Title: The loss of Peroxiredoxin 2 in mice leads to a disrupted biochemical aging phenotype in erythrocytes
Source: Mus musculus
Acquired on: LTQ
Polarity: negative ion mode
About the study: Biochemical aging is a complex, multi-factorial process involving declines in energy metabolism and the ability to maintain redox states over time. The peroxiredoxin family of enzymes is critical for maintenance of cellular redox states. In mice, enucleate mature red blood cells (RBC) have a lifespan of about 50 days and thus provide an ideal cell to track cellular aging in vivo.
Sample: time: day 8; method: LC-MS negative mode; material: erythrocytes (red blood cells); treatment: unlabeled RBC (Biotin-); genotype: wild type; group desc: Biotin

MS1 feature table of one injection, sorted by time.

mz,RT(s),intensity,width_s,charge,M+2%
812.6,369,2.8e3,3,-,-
212.2,369,1.3e4,36,-,-
644.6,369,1.1e4,15,-,-
663.8,369,1.0e4,7,-,-
520.4,369,8.9e3,3,1,-
804.5,369,8.7e3,5,-,-
208.1,369,6.8e3,16,-,-
636.7,369,6.4e3,9,-,-
707.2,369,5.9e3,2,-,-
674.8,369,4.8e3,5,-,-
841.8,369,4.5e3,3,-,-
678.6,369,4.2e3,9,-,-
686.2,369,3.7e3,4,-,-
740.6,369,3.2e3,4,-,-
708.7,369,9.4e3,2,-,-
396.9,369,7.5e3,2,-,-
461.4,369,7.3e3,1,-,-
128.2,369,7.0e3,22,-,-
665.5,369,6.0e3,3,-,-
775.6,369,6.0e3,2,-,-
273.2,369,5.0e3,4,-,-
394.6,369,4.9e3,14,-,-
878.6,369,4.6e3,4,-,-
778.5,369,4.5e3,5,-,-
702.5,369,4.0e3,5,-,-
322.5,369,3.5e3,4,-,-
723.5,370,1.3e4,7,1,-
373.6,370,1.2e4,6,-,-
264.3,370,8.8e3,9,-,-
638.5,370,8.8e3,4,-,-
526.1,370,8.5e3,2,-,-
716.8,370,7.4e3,4,-,-
386.5,370,6.9e3,5,-,-
623.9,370,6.2e3,5,-,-
709.1,370,6.0e3,6,-,-
882.9,370,5.0e3,5,-,-
908.0,370,4.6e3,5,-,-
653.6,370,4.6e3,2,-,-
869.3,370,4.3e3,3,-,-
808.4,370,4.2e3,3,-,-
412.5,370,3.7e3,3,-,-
292.2,370,3.1e3,4,-,-
583.9,370,3.0e3,3,-,-
361.3,370,3.0e3,6,-,-
722.5,370,1.6e4,12,-,-
355.2,370,1.0e4,5,-,-
843.8,370,8.8e3,3,-,-
689.2,370,8.4e3,6,-,-
443.1,370,4.9e3,7,-,-
376.3,370,4.4e3,5,-,-
920.6,370,3.9e3,3,-,-
510.7,370,3.7e3,3,-,-
809.6,370,3.6e3,5,-,-
736.6,370,3.0e3,11,-,-
668.4,370,2.8e3,6,-,-
512.4,370,2.6e3,2,-,-
385.6,370,2.5e3,3,-,-
353.3,371,1.1e4,5,-,-
903.8,371,5.6e3,3,-,-
684.4,371,4.8e3,2,-,-
437.5,371,4.4e3,10,-,-
396.2,371,3.9e3,6,-,-
594.8,371,3.8e3,7,-,-
577.5,371,2.7e3,4,-,-
458.5,371,2.6e3,2,-,-
382.6,371,1.1e4,2,-,-
693.3,371,7.6e3,4,-,-
374.3,371,7.6e3,5,-,-
691.7,371,6.3e3,11,-,-
156.2,371,4.5e3,19,-,-
266.5,371,4.4e3,9,-,-
868.2,371,4.3e3,13,-,-
371.4,371,3.9e3,4,-,-
323.4,371,3.8e3,3,-,-
274.0,371,3.4e3,2,-,-
607.6,371,3.3e3,3,-,-
755.3,371,2.3e3,4,-,-
828.4,371,2.3e3,8,1,-
680.5,371,9.9e3,3,-,-
707.8,371,6.9e3,5,-,-
507.3,371,6.4e3,3,-,-
689.5,371,5.9e3,3,-,-
356.4,371,5.9e3,4,-,-
536.6,371,5.0e3,3,-,-
744.7,371,3.9e3,3,1,-
701.7,371,3.8e3,3,-,-
537.7,371,3.3e3,4,-,-
247.2,371,3.1e3,5,-,-
541.0,371,3.0e3,4,-,-
742.6,371,2.7e3,6,-,-
847.1,372,1.1e4,4,-,-
476.6,372,7.6e3,3,-,-
638.7,372,7.2e3,5,-,-
477.4,372,6.4e3,7,-,-
877.8,372,6.1e3,3,-,-
880.9,372,5.2e3,5,-,-
687.6,372,5.1e3,3,-,-
428.4,372,4.6e3,3,-,-
268.3,372,4.5e3,7,-,-
438.5,372,3.8e3,11,-,-
454.5,372,3.2e3,3,-,-
752.7,372,3.1e3,4,-,-
509.7,372,2.3e3,4,-,-
766.5,372,1.3e4,9,-,-
773.6,372,1.2e4,8,-,-
776.5,372,5.1e3,8,-,-
582.5,372,5.0e3,3,1,-
387.5,372,4.5e3,4,-,-
441.2,372,4.3e3,7,-,-
706.1,372,3.8e3,3,-,-
290.2,372,3.3e3,3,-,-
700.6,372,3.3e3,3,-,-
495.5,372,3.0e3,5,-,-
169.2,373,1.2e4,5,-,-
858.5,373,1.2e4,4,-,-
802.4,373,8.4e3,4,-,-
399.9,373,8.0e3,12,-,-
688.6,373,6.4e3,3,-,-
296.6,373,5.9e3,8,-,-
775.6,373,5.8e3,6,-,-
463.7,373,5.4e3,6,-,-
894.3,373,5.3e3,5,-,-
435.4,373,4.1e3,6,-,-
220.4,373,3.8e3,7,-,-
595.6,373,3.4e3,6,-,-
408.1,373,3.3e3,5,-,-
854.2,373,2.6e3,4,-,-
618.6,373,2.5e3,6,-,-
737.9,373,2.4e3,4,-,-
693.7,373,7.3e3,7,-,-
748.7,373,4.9e3,5,-,-
735.3,373,4.7e3,6,-,-
505.1,373,4.4e3,7,-,-
238.1,373,4.2e3,3,-,-
423.3,373,4.0e3,3,-,-
711.6,373,2.3e3,3,-,-
263.5,373,2.2e3,2,-,-
851.5,373,2.0e3,4,-,-
598.2,373,1.8e3,6,-,-
415.3,374,1.2e4,3,-,-
750.2,374,6.0e3,4,-,-
809.1,374,4.4e3,3,-,-
368.5,374,3.6e3,3,-,-
335.4,374,2.8e3,6,-,-
599.2,374,1.6e3,4,-,-
330.7,374,1.4e4,5,-,-
506.3,374,1.2e4,2,-,-
372.3,374,1.1e4,2,-,-
707.0,374,5.9e3,6,-,-
442.7,374,4.9e3,5,-,-
413.9,374,3.9e3,5,-,-
840.3,374,3.5e3,3,-,-
462.1,374,2.4e3,4,-,-
805.2,374,6.9e3,7,-,-
315.4,374,6.8e3,3,-,-
803.4,374,6.7e3,7,-,-
140.3,374,5.6e3,5,-,-
350.5,374,5.4e3,7,-,-
842.2,374,4.9e3,8,-,-
843.3,374,4.4e3,5,-,-
482.5,374,4.1e3,5,-,-
869.2,374,3.6e3,3,-,-
534.8,374,3.4e3,3,-,-
260.2,374,3.1e3,3,-,-
584.1,374,2.5e3,3,-,-
464.4,375,1.2e4,5,-,-
328.8,375,1.0e4,3,-,-
806.1,375,8.9e3,2,-,-
354.9,375,7.8e3,5,-,-
866.3,375,7.0e3,6,-,-
373.6,375,5.6e3,3,-,-
352.5,375,5.4e3,10,-,-
885.5,375,4.9e3,4,-,-
637.1,375,4.7e3,2,-,-
401.8,375,4.7e3,2,-,-
240.2,375,4.1e3,10,-,-
680.9,375,4.1e3,4,-,-
710.6,375,3.7e3,7,-,-
388.9,375,3.4e3,4,-,-
455.4,375,3.1e3,4,-,-
440.5,375,3.0e3,2,-,-
768.7,375,2.2e3,3,-,-
555.5,375,2.2e3,7,-,-
669.2,375,2.0e3,5,-,-
429.6,375,1.7e3,3,-,-
792.5,375,8.4e3,18,-,-
810.4,375,6.4e3,4,1,-
324.4,375,5.8e3,4,-,-
677.5,375,5.3e3,3,-,-
856.0,375,4.7e3,3,-,-
552.6,375,4.7e3,8,-,-
807.5,375,4.4e3,5,-,-
610.8,375,3.7e3,3,-,-
590.7,375,3.5e3,2,-,-
427.5,375,3.4e3,8,-,-
780.4,375,3.1e3,4,-,-
788.3,375,3.0e3,4,-,-
929.6,375,2.3e3,5,-,-
607.6,375,1.5e3,3,-,-
148.2,376,1.3e4,45,-,-
441.8,376,6.9e3,3,-,-
343.1,376,6.2e3,5,-,-
690.9,376,6.2e3,3,1,-
695.5,376,5.9e3,2,-,-
472.9,376,4.9e3,3,-,-
384.8,376,4.6e3,6,-,-
694.2,376,4.6e3,2,-,-
636.6,376,4.3e3,2,-,-
830.3,376,4.3e3,2,-,-
394.1,376,3.6e3,8,-,-
666.2,376,3.4e3,3,-,-
746.6,376,3.3e3,5,-,-
493.6,376,2.6e3,3,-,-
675.6,376,2.6e3,4,-,-
339.5,376,1.4e4,3,-,-
901.8,376,9.3e3,7,-,-
398.5,376,6.9e3,3,-,-
901.4,376,6.1e3,4,-,-
407.6,376,5.9e3,3,-,-
340.5,376,5.8e3,5,-,-
461.5,376,5.3e3,4,-,-
553.8,376,5.2e3,5,1,-
720.7,376,4.9e3,4,-,-
304.4,376,4.6e3,2,-,-
678.6,376,4.6e3,3,-,-
413.4,376,4.4e3,9,-,-
421.4,376,4.4e3,2,-,-
596.5,376,4.3e3,3,-,-
710.1,376,4.0e3,5,-,-
357.8,376,3.2e3,6,-,-
894.6,376,2.7e3,3,-,-
393.6,376,2.5e3,6,-,-
733.7,376,2.4e3,2,-,-
584.9,376,2.3e3,4,-,-
372.7,376,1.2e4,5,-,-
441.0,376,8.6e3,4,-,-
338.6,376,8.3e3,6,-,-
425.4,376,8.3e3,3,-,-
354.5,376,6.9e3,3,-,-
738.5,376,5.8e3,4,-,-
402.0,376,4.1e3,6,-,-
456.6,376,2.5e3,3,-,-
449.5,376,2.4e3,4,-,-
861.7,376,2.3e3,2,-,-
306.3,376,2.0e3,4,-,-
905.1,376,1.7e3,3,-,-
451.8,376,1.7e3,3,-,-
372.0,377,6.8e3,6,-,-
188.2,377,6.6e3,10,-,-
541.9,377,3.6e3,3,-,-
432.4,377,3.3e3,1,-,-
534.3,377,3.1e3,3,-,-
443.0,377,3.5e3,3,-,-
397.5,377,2.8e3,5,-,-
383.4,377,2.7e3,5,-,-
368.5,377,2.7e3,4,-,-
275.2,377,2.5e3,8,-,-
659.2,377,1.4e3,3,-,-
264.4,378,6.9e3,2,-,-
423.7,378,3.0e3,3,-,-
385.3,378,4.5e3,4,-,-
296.3,378,3.9e3,11,-,-
323.6,378,2.0e3,5,-,-
524.4,379,4.4e3,3,-,-
376.6,379,4.0e3,5,-,-
387.7,379,3.6e3,7,-,-
443.9,379,2.9e3,6,-,-
289.1,379,2.8e3,9,-,-
488.7,379,2.3e3,3,-,-
272.5,379,4.2e3,9,-,-
344.2,379,3.1e3,6,-,-
342.4,379,2.7e3,5,-,-
292.3,379,2.7e3,6,-,-
390.3,379,1.8e3,5,-,-
776.3,379,1.8e3,3,-,-
329.8,380,7.7e3,5,-,-
363.3,380,5.5e3,7,-,-
156.2,380,3.9e3,9,-,-
378.4,380,2.7e3,5,-,-
322.7,380,2.6e3,5,-,-
347.1,380,2.5e3,9,-,-
348.1,380,2.3e3,4,-,-
466.7,380,1.7e3,5,-,-
527.3,380,1.5e3,2,-,-
909.6,380,1.5e3,3,-,-
162.2,380,1.3e4,44,-,-
230.1,380,7.0e3,6,-,-
334.5,380,6.3e3,9,-,-
326.5,380,6.1e3,7,-,-
220.3,380,5.1e3,4,-,-
302.3,380,3.6e3,7,-,-
502.5,380,3.0e3,7,-,-
287.8,380,2.7e3,4,-,-
451.6,380,2.1e3,3,-,-
525.4,380,2.1e3,3,-,-
485.5,380,2.0e3,3,-,-
512.1,380,1.9e3,4,-,-
530.9,380,1.7e3,4,-,-
392.0,380,1.6e3,3,-,-
487.0,380,1.6e3,3,-,-
104.2,380,1.4e4,52,-,-
136.2,380,1.3e4,19,-,-
378.9,380,6.8e3,3,-,-
396.6,380,5.3e3,4,-,-
217.1,380,4.5e3,5,-,-
416.2,380,3.2e3,5,-,-
446.0,380,2.9e3,4,-,-
428.7,380,2.7e3,3,-,-
541.6,380,2.3e3,3,-,-
337.1,380,2.3e3,2,-,-
290.0,380,2.2e3,3,-,-
478.5,380,2.1e3,5,-,-
500.4,380,2.0e3,3,-,-
362.6,380,1.9e3,9,-,-
422.7,380,1.9e3,6,-,-
336.2,380,1.8e3,3,-,-
391.1,380,1.6e3,3,-,-
250.4,381,8.7e3,4,-,-
268.6,381,4.4e3,3,-,-
427.6,381,4.1e3,1,-,-
224.2,381,3.6e3,12,-,-
374.8,381,3.3e3,3,-,-
628.7,381,3.3e3,2,-,-
471.9,381,3.2e3,1,-,-
484.5,381,3.1e3,3,-,-
457.3,381,2.8e3,5,-,-
394.6,381,2.7e3,6,-,-
384.8,381,2.6e3,5,-,-
489.8,381,2.3e3,3,-,-
490.9,381,2.0e3,3,-,-
436.2,381,1.9e3,4,-,-
805.5,381,1.6e3,2,-,-
513.9,381,1.5e3,1,-,-
701.5,381,1.5e3,3,-,-
542.7,381,1.4e3,3,-,-
160.2,381,6.6e3,11,-,-
235.1,381,3.9e3,7,-,-
414.4,381,3.4e3,4,-,-
247.1,381,3.4e3,7,-,-
420.6,381,3.4e3,3,-,-
412.7,381,2.9e3,4,-,-
459.1,381,2.3e3,2,-,-
694.6,381,1.5e3,3,-,-
534.7,381,1.4e3,6,-,-
251.1,382,8.5e3,9,-,-
300.4,382,7.0e3,6,-,-
118.2,382,6.7e3,12,-,-
196.1,382,5.7e3,5,-,-
386.9,382,3.9e3,12,-,-
304.2,382,3.1e3,5,-,-
573.5,382,2.3e3,1,-,-
486.7,382,2.2e3,2,-,-
620.4,382,2.2e3,3,-,-
472.8,382,2.1e3,2,-,-
481.1,382,1.7e3,4,-,-
659.9,382,1.5e3,4,-,-
226.2,382,4.9e3,16,-,-
397.0,382,4.1e3,4,-,-
425.3,382,3.5e3,5,-,-
413.8,382,3.4e3,4,-,-
468.9,382,2.7e3,2,-,-
405.1,382,2.6e3,9,-,-
354.4,382,2.6e3,7,-,-
335.2,382,2.3e3,3,-,-
610.6,382,2.2e3,3,-,-
438.3,382,1.9e3,5,-,-
601.6,382,1.7e3,3,-,-
648.9,382,1.4e3,2,-,-
587.6,382,1.4e3,3,-,-
258.7,383,7.1e3,6,-,-
236.2,383,3.8e3,8,-,-
374.0,383,3.6e3,6,-,-
392.5,383,3.5e3,2,-,-
266.3,383,3.1e3,10,-,-
358.1,383,2.7e3,6,-,-
456.0,383,2.6e3,3,-,-
630.1,383,2.2e3,1,-,-
453.0,383,2.2e3,3,-,-
411.5,383,2.2e3,3,-,-
453.9,383,1.8e3,6,-,-
782.1,383,1.8e3,2,-,-
656.5,383,1.5e3,3,-,-
516.3,383,1.5e3,9,-,-
259.0,383,6.8e3,9,-,-
260.1,383,3.1e3,8,-,-
432.1,383,3.1e3,5,-,-
368.8,383,2.9e3,3,-,-
287.4,383,2.8e3,7,-,-
291.3,383,2.8e3,4,-,-
504.7,383,2.2e3,4,-,-
492.6,383,2.2e3,5,-,-
464.9,383,2.1e3,3,-,-
434.6,383,2.1e3,5,-,-
494.5,383,2.0e3,9,-,-
466.1,383,1.7e3,3,-,-
477.7,383,1.4e3,3,-,-
673.6,383,1.4e3,3,-,-
947.3,383,1.4e3,3,-,-
246.1,383,4.3e3,6,-,-
216.3,383,3.6e3,2,-,-
